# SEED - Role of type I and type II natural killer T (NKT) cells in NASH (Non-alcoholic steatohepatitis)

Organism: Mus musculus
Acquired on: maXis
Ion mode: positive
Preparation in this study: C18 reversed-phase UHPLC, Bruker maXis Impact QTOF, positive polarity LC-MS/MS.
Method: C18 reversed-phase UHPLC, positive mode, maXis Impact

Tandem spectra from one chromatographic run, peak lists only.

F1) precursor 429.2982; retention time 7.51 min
(133.101,41) (145.105,42) (147.120,43) (149.097,130) (149.134,74) (159.119,36) (161.135,43) (175.151,54) (187.152,57) (253.193,52) (273.225,67) (427.281,82) (429.298,1000)

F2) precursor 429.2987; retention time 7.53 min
(95.087,47) (123.118,32) (147.115,40) (149.096,126) (149.133,41) (159.117,36) (175.150,55) (189.124,42) (201.163,40) (215.176,50) (271.216,41) (429.298,1000)

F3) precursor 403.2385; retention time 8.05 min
(148.077,171) (173.086,193) (174.093,421) (188.108,852) (189.112,144) (198.095,147) (202.123,417) (213.116,283) (228.138,743) (332.150,126) (333.158,136) (347.179,290) (359.176,136) (373.192,1000) (374.196,260) (387.212,164) (388.217,420) (403.240,706)

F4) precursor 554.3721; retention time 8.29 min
(551.262,76) (554.376,1000)

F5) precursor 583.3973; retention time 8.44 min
(133.082,33) (177.117,22) (233.177,23) (371.223,28) (580.359,48) (580.856,26) (581.359,27) (583.396,1000)

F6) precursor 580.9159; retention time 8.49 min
(117.092,1000) (121.103,772) (310.284,970) (579.366,812)

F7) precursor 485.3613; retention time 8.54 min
(482.370,63) (483.378,93) (485.362,1000)

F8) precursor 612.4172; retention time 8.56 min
(81.032,18) (117.091,54) (233.177,15) (371.250,14) (612.417,1000)

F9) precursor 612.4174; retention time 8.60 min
(117.093,23) (429.284,33) (447.288,22) (539.235,41) (609.265,24) (609.298,29) (609.420,42) (610.280,22) (612.418,1000)

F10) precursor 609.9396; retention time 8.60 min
(117.091,447) (186.122,349) (233.176,345) (309.280,1000) (606.401,549) (607.385,357)

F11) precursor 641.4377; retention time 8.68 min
(117.092,66) (133.087,18) (175.131,12) (233.176,14) (313.201,16) (429.279,16) (639.425,13) (641.439,1000)

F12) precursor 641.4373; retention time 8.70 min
(117.091,41) (175.136,33) (186.121,12) (233.177,18) (313.203,18) (447.299,17) (621.415,13) (638.412,12) (639.410,16) (641.437,1000)

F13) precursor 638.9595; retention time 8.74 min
(117.092,1000) (175.130,337) (186.125,330) (233.171,266) (309.278,680) (389.251,269) (637.388,283)

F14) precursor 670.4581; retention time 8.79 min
(115.077,16) (117.092,41) (175.133,25) (186.125,19) (233.174,27) (291.212,13) (313.202,13) (331.209,12) (389.249,21) (429.286,15) (563.372,12) (670.461,1000)

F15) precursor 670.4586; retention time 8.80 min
(117.092,65) (175.132,32) (186.124,15) (233.175,26) (234.182,12) (313.195,11) (331.218,13) (429.285,19) (505.336,14) (621.428,15) (670.460,1000)

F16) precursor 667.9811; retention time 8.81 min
(81.033,123) (117.091,1000) (175.134,370) (186.123,142) (233.175,334) (255.156,148) (291.219,167) (331.210,139) (389.253,208) (447.298,120) (505.337,223) (647.448,239) (648.446,127)

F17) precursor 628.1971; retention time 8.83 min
(73.049,89) (223.064,598) (224.065,106) (225.043,252) (267.000,106) (281.052,159) (285.010,375) (286.012,84) (297.085,79) (299.063,495) (300.064,146) (355.071,1000) (356.071,338) (357.070,167) (359.030,254) (371.103,190) (372.105,81) (429.090,87)

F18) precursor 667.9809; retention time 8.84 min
(115.077,292) (117.092,1000) (175.134,559) (331.221,339) (664.459,329) (665.445,549)

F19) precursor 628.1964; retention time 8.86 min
(73.049,94) (149.045,96) (223.064,624) (224.065,116) (225.044,279) (266.998,151) (281.051,149) (285.010,372) (286.010,108) (297.083,114) (299.062,604) (300.063,148) (355.071,1000) (356.071,407) (357.070,184) (359.030,237) (371.102,230) (372.103,94)

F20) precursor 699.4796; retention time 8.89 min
(81.032,14) (117.091,87) (133.090,16) (175.133,50) (233.177,24) (311.305,17) (371.248,17) (699.480,1000)

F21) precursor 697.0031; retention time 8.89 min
(117.091,1000) (175.133,981) (215.145,147) (233.177,378) (291.222,154) (311.295,158) (389.257,204) (693.422,127) (693.466,255) (694.459,135) (695.459,119)

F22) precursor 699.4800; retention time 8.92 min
(81.035,11) (115.075,12) (117.092,56) (157.104,21) (175.135,50) (186.122,14) (233.169,19) (244.168,12) (273.187,16) (331.206,16) (355.064,9) (389.249,21) (447.294,14) (505.333,20) (603.416,12) (696.472,9) (699.481,1000)

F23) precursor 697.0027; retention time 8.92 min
(115.073,145) (117.092,1000) (157.106,173) (175.132,638) (186.121,156) (215.148,136) (233.174,325) (291.216,185) (313.201,243) (389.253,214) (503.325,143) (694.463,184)

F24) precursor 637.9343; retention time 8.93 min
(87.046,1000) (203.133,144) (617.400,313) (617.907,188) (635.434,162) (636.139,162)

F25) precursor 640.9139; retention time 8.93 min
(87.046,261) (417.246,54) (617.411,156) (640.913,1000)

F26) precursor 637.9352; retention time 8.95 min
(87.045,1000) (145.085,366) (203.128,619) (255.158,278) (635.158,396) (635.396,355) (635.438,396)

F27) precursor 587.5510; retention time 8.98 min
(299.140,44) (300.138,18) (301.154,143) (302.159,18) (303.165,16) (558.011,23) (585.435,22) (587.551,1000)

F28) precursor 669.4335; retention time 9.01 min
(87.045,120) (158.963,21) (203.126,59) (233.179,22) (341.194,21) (417.248,19) (533.329,22) (646.433,56) (646.937,33) (667.437,23) (669.435,1000)

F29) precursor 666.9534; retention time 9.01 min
(87.045,1000) (117.089,173) (157.124,111) (341.190,111) (475.289,153) (646.427,291) (646.930,146) (647.431,118) (663.455,181) (664.437,198) (664.945,117) (665.446,189)

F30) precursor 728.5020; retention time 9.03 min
(87.047,14) (117.091,63) (118.096,13) (157.123,15) (175.134,55) (186.125,57) (215.144,11) (233.176,25) (291.219,17) (313.199,12) (331.229,12) (389.256,10) (679.455,11) (725.494,58) (725.830,81) (726.172,64) (726.502,43) (728.500,1000)

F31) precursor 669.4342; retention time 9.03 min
(87.046,197) (133.089,26) (203.126,29) (417.255,28) (646.422,25) (646.932,28) (647.424,39) (669.435,1000)

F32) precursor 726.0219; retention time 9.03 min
(99.083,177) (115.076,238) (117.091,1000) (175.133,765) (176.137,224) (186.125,375) (233.176,350) (273.184,179) (291.216,536) (313.200,181) (371.237,167) (429.285,367) (447.294,327) (505.331,314) (545.369,173) (563.379,160) (679.462,194) (680.471,162)

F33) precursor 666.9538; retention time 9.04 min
(87.046,1000) (117.091,211) (203.128,394) (646.422,194) (646.939,208) (663.423,176) (664.477,188)

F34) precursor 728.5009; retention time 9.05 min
(99.082,15) (115.077,19) (117.091,48) (157.101,21) (175.134,35) (233.178,31) (291.214,16) (306.284,12) (313.195,14) (389.253,24) (447.296,12) (587.553,19) (725.502,75) (725.833,68) (726.163,78) (726.487,30) (726.844,13) (728.502,1000)

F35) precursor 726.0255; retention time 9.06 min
(87.047,208) (115.074,154) (117.091,1000) (175.133,725) (186.125,253) (215.144,174) (233.173,318) (255.157,192) (291.218,144) (372.244,181) (389.253,178) (496.325,140) (505.340,239) (679.462,271)

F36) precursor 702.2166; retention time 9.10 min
(223.065,515) (225.044,233) (281.052,186) (285.011,321) (299.063,482) (300.062,184) (341.018,123) (355.071,1000) (356.072,385) (357.069,224) (359.031,502) (360.029,157) (371.105,294) (429.090,228) (698.455,233) (698.956,603) (699.461,362) (699.964,126)

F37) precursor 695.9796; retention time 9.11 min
(87.046,1000) (190.903,103) (203.127,198) (675.458,147) (675.950,125) (692.476,119)

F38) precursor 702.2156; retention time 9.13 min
(223.065,396) (225.045,201) (281.053,128) (285.012,294) (286.009,113) (299.063,413) (300.062,131) (341.021,94) (355.070,732) (356.073,278) (357.070,207) (359.031,301) (371.101,203) (429.091,187) (698.451,292) (698.957,1000) (699.458,462) (699.960,181)

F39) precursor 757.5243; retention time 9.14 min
(117.093,50) (175.131,75) (176.140,18) (186.126,19) (244.168,18) (291.211,23) (389.253,25) (487.315,22) (757.522,1000)

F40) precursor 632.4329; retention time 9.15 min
(157.121,62) (158.963,65) (215.167,52) (226.947,61) (355.069,76) (632.433,1000)

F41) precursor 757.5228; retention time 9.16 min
(81.032,11) (117.091,52) (175.133,39) (186.124,31) (215.145,13) (233.177,23) (255.155,12) (291.216,15) (313.197,23) (331.211,13) (371.239,17) (389.253,24) (487.329,18) (545.367,11) (754.515,12) (757.523,1000)

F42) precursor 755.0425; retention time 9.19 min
(117.092,1000) (175.132,653) (186.126,265) (233.173,589) (244.167,213) (291.215,265) (313.197,280) (429.281,188) (447.296,208) (550.313,220)

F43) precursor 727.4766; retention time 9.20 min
(87.045,112) (88.048,24) (99.080,28) (145.088,29) (157.106,19) (200.121,23) (203.132,23) (417.254,29) (447.294,20) (704.478,43) (704.971,28) (724.830,25) (725.145,26) (725.497,86) (725.835,165) (727.475,1000)

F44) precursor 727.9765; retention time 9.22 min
(87.046,148) (145.088,34) (200.123,43) (203.126,68) (319.219,28) (417.243,33) (533.334,30) (704.479,53) (704.957,26) (705.470,27) (725.163,30) (725.504,141) (725.836,159) (726.174,109) (727.978,1000)

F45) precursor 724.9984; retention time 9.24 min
(87.046,1000) (117.092,291) (203.126,309) (261.170,286) (341.195,238) (587.561,301) (704.453,263) (704.962,215) (721.476,289)

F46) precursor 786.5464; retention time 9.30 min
(99.082,22) (117.092,90) (157.124,22) (175.133,69) (186.126,27) (215.144,28) (233.174,26) (234.177,20) (291.218,32) (784.210,33) (784.570,16) (786.542,1000)

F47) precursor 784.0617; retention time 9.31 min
(81.032,179) (87.048,225) (115.074,172) (117.092,1000) (175.133,523) (186.127,286) (226.951,286) (233.176,186) (291.216,186) (661.453,165)

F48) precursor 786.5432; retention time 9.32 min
(81.033,24) (115.075,24) (117.092,57) (157.103,22) (175.133,53) (176.135,15) (186.126,32) (215.144,33) (233.174,27) (234.180,15) (244.174,18) (273.191,16) (291.215,16) (313.201,18) (429.287,18) (756.507,24) (784.561,16) (786.542,1000)

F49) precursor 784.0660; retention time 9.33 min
(115.075,381) (117.092,1000) (175.134,683) (186.126,349) (233.175,800) (291.215,257) (505.336,273) (545.370,295)

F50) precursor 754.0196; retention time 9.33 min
(87.046,1000) (117.093,218) (145.088,146) (203.130,255) (233.175,174) (258.170,154) (261.171,176) (475.287,158) (479.252,159) (733.503,167) (733.999,150) (751.485,191)

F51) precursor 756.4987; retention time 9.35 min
(87.045,192) (117.092,30) (200.121,37) (203.127,38) (707.464,25) (733.995,21) (756.497,1000)

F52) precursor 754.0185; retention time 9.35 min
(87.046,1000) (117.091,398) (184.892,137) (203.127,393) (216.920,149) (457.283,140) (733.495,258) (733.997,181) (751.491,185)

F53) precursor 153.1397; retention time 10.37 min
(96.082,115) (111.095,90) (137.110,45) (153.139,1000)

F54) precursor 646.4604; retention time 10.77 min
(107.968,467) (117.092,1000) (158.963,360) (226.953,382) (389.257,338) (409.777,246) (429.279,410) (447.293,438) (448.298,281) (496.838,246) (621.423,256)

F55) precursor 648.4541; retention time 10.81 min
(117.091,59) (157.101,44) (175.133,59) (216.924,69) (226.949,98) (243.942,65) (331.210,57) (409.266,84) (447.294,46) (496.835,46) (646.424,59) (646.930,64) (648.447,1000)

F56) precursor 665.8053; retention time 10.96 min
(87.047,195) (90.978,215) (117.094,87) (136.064,145) (158.965,583) (175.134,135) (226.950,1000) (233.182,96) (651.442,113) (663.436,305)

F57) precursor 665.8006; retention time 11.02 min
(87.046,113) (90.977,84) (117.092,195) (158.964,565) (162.999,159) (175.133,94) (186.126,80) (226.952,1000) (294.943,129) (389.256,123) (447.291,123) (505.344,102) (563.367,88) (621.426,89) (663.466,149)

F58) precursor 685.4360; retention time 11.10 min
(107.968,48) (158.963,84) (175.035,52) (226.954,109) (243.938,47) (685.437,1000)

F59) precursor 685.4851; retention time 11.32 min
(87.046,407) (117.092,622) (158.962,496) (175.133,789) (216.926,389) (226.952,1000) (233.176,378) (243.941,400) (255.158,285) (380.246,319)

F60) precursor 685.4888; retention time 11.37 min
(107.967,357) (117.094,295) (158.964,1000) (163.000,289) (175.134,363) (226.952,967) (233.174,229) (243.944,378) (331.211,274) (409.273,232) (505.327,265) (679.461,327)

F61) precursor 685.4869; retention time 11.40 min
(90.977,301) (117.091,323) (158.967,475) (175.134,570) (176.068,360) (226.950,1000) (233.177,298) (243.941,416) (313.202,253) (371.242,233) (447.292,259) (467.312,225) (505.331,216) (563.383,340)

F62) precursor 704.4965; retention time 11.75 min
(87.045,89) (90.976,67) (117.091,54) (129.992,56) (158.964,313) (162.999,74) (175.133,72) (186.124,61) (226.952,1000) (227.955,79) (230.984,51) (233.171,66) (298.974,78) (362.928,106) (380.254,86) (380.751,71) (467.308,66) (496.328,54)

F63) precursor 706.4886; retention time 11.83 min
(90.978,90) (117.092,52) (158.964,80) (162.998,47) (186.123,81) (200.951,50) (226.953,355) (233.176,43) (265.963,47) (298.972,90) (362.924,45) (380.246,42) (389.254,53) (438.292,50) (447.296,43) (505.338,39) (704.476,79) (706.487,1000)
